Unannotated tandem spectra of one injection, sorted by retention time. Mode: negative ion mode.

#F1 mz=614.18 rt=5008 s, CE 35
567.31	100
596.13	70
570.35	67
568.21	61
381.31	45
551.04	43
515.25	33
572.13	31
519.16	28
578.42	28

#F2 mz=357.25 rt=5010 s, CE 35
339.28	100
323.33	21
341.33	10
285.17	7
271.41	7
257.33	6
297.28	5
313.38	4
315.33	4
229.20	4

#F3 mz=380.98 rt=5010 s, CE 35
362.97	100
230.87	51
337.34	42
293.15	19
346.36	19
323.20	19
345.15	17
263.28	15
361.29	14
119.00	13

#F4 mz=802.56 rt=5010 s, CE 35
742.64	100
784.85	11
783.89	7
795.42	7
765.98	7
780.29	5
785.75	5
766.71	4
756.15	3
761.03	3

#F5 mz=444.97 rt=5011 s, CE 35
381.06	100
427.27	3
388.37	3
398.70	2
400.72	2
401.58	2
408.46	1
426.35	1

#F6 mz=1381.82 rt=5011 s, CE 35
1349.50	100
1280.92	28
1337.97	28
1289.47	10

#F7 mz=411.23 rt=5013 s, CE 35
339.32	100
393.10	57
395.20	48
357.31	45
367.19	43
375.31	30
281.36	28
343.19	27
391.42	21
321.17	20

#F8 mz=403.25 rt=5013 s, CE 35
359.32	100
387.38	97
341.38	57
386.54	12
388.75	7
357.40	6
361.32	5
369.25	5
323.11	5
335.22	4

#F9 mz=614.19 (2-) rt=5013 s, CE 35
597.05	100
570.50	97
568.12	75
555.10	71
578.36	65
500.08	59
572.05	55
580.19	48
595.48	46
598.15	43

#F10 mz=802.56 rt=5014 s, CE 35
743.54	100
742.81	86
737.14	63
757.80	34
783.46	20
786.48	14
706.93	13
748.17	10
391.54	8
735.30	7

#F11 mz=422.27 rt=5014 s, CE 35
358.28	100
376.25	60
340.27	33
326.23	28
404.56	25
377.36	18
339.47	15
342.35	10
143.82	9
359.24	9

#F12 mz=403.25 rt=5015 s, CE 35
339.35	100
357.21	90
385.21	27
387.32	9
359.12	9
367.17	7
321.05	5
247.37	3
386.11	3
383.04	3

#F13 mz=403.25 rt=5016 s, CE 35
359.29	100
387.40	60
341.37	42
388.73	7
389.67	4
151.02	3
370.25	3
161.12	3
361.19	2
360.21	2

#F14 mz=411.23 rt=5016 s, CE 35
339.21	100
357.28	57
367.17	51
393.28	28
375.05	23
395.22	20
390.78	16
394.04	16
242.45	13
337.50	12

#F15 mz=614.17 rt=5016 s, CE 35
546.06	100
569.46	88
594.29	74
568.14	67
596.25	60
561.43	50
576.10	48
446.05	42
515.29	35
278.89	32

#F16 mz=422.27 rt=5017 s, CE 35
358.32	100
404.11	54
376.03	50
340.35	43
326.29	35
377.37	21
171.34	13
395.14	12
267.11	12
369.85	11

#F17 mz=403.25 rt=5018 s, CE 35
357.11	100
339.26	65
385.30	25
387.41	9
359.22	7
367.08	6
374.98	4
394.00	3
363.10	3
281.35	3

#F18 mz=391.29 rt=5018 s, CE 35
345.30	100
373.32	29
327.34	27
299.21	9
337.33	5
374.50	4
289.01	3
355.24	2
155.20	2
354.45	2

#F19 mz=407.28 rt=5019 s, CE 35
389.45	100
343.35	16
329.43	5
361.07	4
311.04	3
325.29	2
319.16	2

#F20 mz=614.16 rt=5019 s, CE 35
597.14	100
605.08	77
596.33	58
498.35	55
595.31	50
552.09	49
494.30	48
283.43	34
554.25	31
568.61	25

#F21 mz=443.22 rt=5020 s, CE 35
425.15	100
387.42	63
353.46	61
424.31	47
388.23	32
255.08	29
203.15	24
327.26	23
380.59	20
407.35	18

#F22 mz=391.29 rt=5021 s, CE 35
345.29	100
373.48	25
327.38	19
372.88	8
371.20	6
337.13	4
363.08	3
375.42	2
329.29	2
205.08	2

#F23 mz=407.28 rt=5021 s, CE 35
389.36	100
343.42	15
329.38	5
361.13	4
310.97	4
325.37	2

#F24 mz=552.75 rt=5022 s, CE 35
456.30	100
221.83	61
203.70	43
508.70	26
454.20	20
516.23	18
457.41	13
509.54	11
506.13	10
535.07	10

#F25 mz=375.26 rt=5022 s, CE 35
357.18	100
329.24	34
343.40	25
339.06	15
265.18	8
187.27	7
331.40	7
332.14	6
345.41	4
169.31	4

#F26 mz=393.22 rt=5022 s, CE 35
243.04	100
347.18	81
357.42	71
375.22	62
329.39	59
325.26	39
375.90	31
349.90	14
346.21	12
268.19	12

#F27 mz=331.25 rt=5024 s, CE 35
313.30	100
285.11	7
251.44	4
268.03	4
315.29	3
268.76	3
295.21	2
287.28	2
269.45	1
296.15	1

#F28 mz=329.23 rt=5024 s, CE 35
311.34	100
271.39	8
285.08	7
239.40	6
295.45	6
249.32	6
294.64	5
283.11	4
267.31	4
313.44	4

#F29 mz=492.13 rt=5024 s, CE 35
456.27	100
455.40	58
454.27	55
445.35	34
446.20	16
473.03	8
474.27	6
261.97	6
475.17	5
428.16	5

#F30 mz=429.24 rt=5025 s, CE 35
387.21	100
343.28	70
411.38	69
323.31	67
341.49	62
413.34	53
409.11	48
339.16	42
393.33	29
394.17	27

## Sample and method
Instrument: LTQ-FT (Thermo Fisher Scientific)
Sample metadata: a blank or control run
Project: LC-MS analysis of parsley
Accession: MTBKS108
